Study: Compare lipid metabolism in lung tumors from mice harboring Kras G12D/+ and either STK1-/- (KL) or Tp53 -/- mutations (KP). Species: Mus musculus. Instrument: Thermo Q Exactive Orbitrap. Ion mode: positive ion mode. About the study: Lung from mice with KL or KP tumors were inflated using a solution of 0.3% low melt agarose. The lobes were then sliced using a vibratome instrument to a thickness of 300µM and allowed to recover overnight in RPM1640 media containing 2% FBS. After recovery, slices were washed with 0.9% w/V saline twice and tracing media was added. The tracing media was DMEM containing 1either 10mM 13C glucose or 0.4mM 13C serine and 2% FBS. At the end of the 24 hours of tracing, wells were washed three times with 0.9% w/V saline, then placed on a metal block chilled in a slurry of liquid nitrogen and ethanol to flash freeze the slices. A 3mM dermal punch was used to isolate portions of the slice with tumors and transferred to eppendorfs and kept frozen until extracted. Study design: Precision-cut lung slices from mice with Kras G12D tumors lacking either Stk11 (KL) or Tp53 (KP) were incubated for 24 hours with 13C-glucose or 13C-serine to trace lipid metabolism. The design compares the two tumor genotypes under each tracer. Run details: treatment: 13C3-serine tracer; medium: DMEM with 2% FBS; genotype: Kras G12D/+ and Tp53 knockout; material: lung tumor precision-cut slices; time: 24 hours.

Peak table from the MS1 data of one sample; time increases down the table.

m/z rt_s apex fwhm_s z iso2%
1566.237 772 1.2e6 7 - -
770.558 772 9.0e5 16 - -
826.572 772 7.2e5 9 - -
769.621 772 5.6e6 7 - -
790.654 772 2.6e6 4 1 30
592.566 772 2.6e6 6 1 -
574.555 772 2.4e6 7 1 -
1542.144 772 1.3e6 4 1 73
758.649 772 8.2e5 7 1 79
1598.208 772 7.6e5 7 - -
1572.248 772 6.9e5 5 - -
1583.282 772 6.6e5 4 - -
771.628 772 5.8e5 8 - -
766.610 773 5.5e6 7 1 -
716.559 773 4.4e6 6 1 -
1557.231 773 4.3e6 5 1 57
1585.193 773 1.4e6 5 1 50
758.605 773 1.3e6 10 1 -
628.602 773 9.4e5 6 - -
1110.787 773 8.7e5 6 1 53
655.566 773 6.7e5 6 - -
1649.294 773 1.6e6 5 1 78
1546.234 773 1.4e6 5 - -
1607.244 773 1.1e6 4 1 -
860.613 773 1.1e6 13 - -
818.567 773 1.0e6 7 1 -
1563.217 773 8.2e5 14 1 -
1529.236 773 7.7e5 5 - -
1604.245 773 6.6e5 7 - -
1589.232 773 5.9e5 6 1 79
1596.314 773 5.8e5 5 - -
1539.217 773 5.5e5 8 - -
770.625 774 2.8e6 7 - -
802.677 774 1.8e6 6 1 -
805.680 774 1.6e6 6 - -
1571.245 774 6.9e5 7 - -
708.556 774 3.0e6 11 1 -
946.719 775 3.4e6 6 1 25
1341.888 775 1.8e6 8 - -
1136.803 775 1.1e6 7 - -
1545.231 775 1.1e6 6 - -
1356.910 775 8.3e5 6 1 -
1530.239 775 8.2e5 6 1 -
724.563 775 5.7e5 5 - -
704.577 776 7.6e5 14 - -
1625.291 776 7.1e5 6 - -
806.683 776 7.5e5 8 - -
570.573 777 4.3e6 5 1 -
1339.882 777 4.6e6 9 1 -
567.498 777 4.5e6 7 1 -
760.621 777 2.3e6 7 - -
820.583 777 2.0e6 5 1 -
849.624 777 1.3e6 7 - -
889.699 777 7.7e5 8 - -
1603.242 777 7.5e5 9 - -
538.519 777 7.0e5 15 - -
1137.806 777 6.9e5 7 1 -
742.610 777 6.5e5 5 - -
815.553 777 6.3e5 5 - -
791.578 777 6.0e5 7 - -
863.635 778 3.3e6 6 - -
955.832 778 1.7e6 31 - -
1342.892 778 8.7e5 8 - -
1626.296 778 6.9e5 7 1 -
512.197 778 1.1e6 7 - -
954.724 778 7.8e5 6 1 -
810.638 778 6.0e5 8 - -
589.480 779 3.6e6 6 1 -
600.571 779 3.2e6 5 1 -
696.613 779 1.8e6 4 1 -
790.575 779 1.5e6 6 - -
666.639 779 1.4e6 6 1 -
761.625 779 1.1e6 7 - -
1361.865 779 7.1e5 10 - -
862.632 779 5.8e6 7 - -
757.707 779 5.4e6 9 1 16
893.832 779 4.3e6 23 - -
618.581 779 3.9e6 5 1 14
812.617 779 3.7e6 7 - -
826.631 779 1.6e6 8 1 -
917.053 779 1.0e6 5 2 -
573.487 779 9.3e5 7 - -
732.665 779 8.5e5 12 1 -
834.704 779 5.6e5 7 - -
623.503 780 6.0e6 5 1 -
910.822 780 2.0e6 20 1 -
679.469 780 1.3e6 6 1 -
793.570 780 1.2e6 26 - -
531.462 780 1.0e6 23 - -
818.589 780 9.7e5 25 - -
590.514 780 8.1e5 5 1 -
612.592 780 7.7e5 7 1 -
678.603 780 7.1e5 5 - -
861.616 780 6.8e5 17 - -
520.472 780 6.4e5 3 - -
818.644 780 5.8e5 9 - -
994.716 780 5.5e5 5 - -
956.836 780 5.5e5 15 - -
616.530 780 4.0e6 5 1 -
914.663 780 2.3e6 7 - -
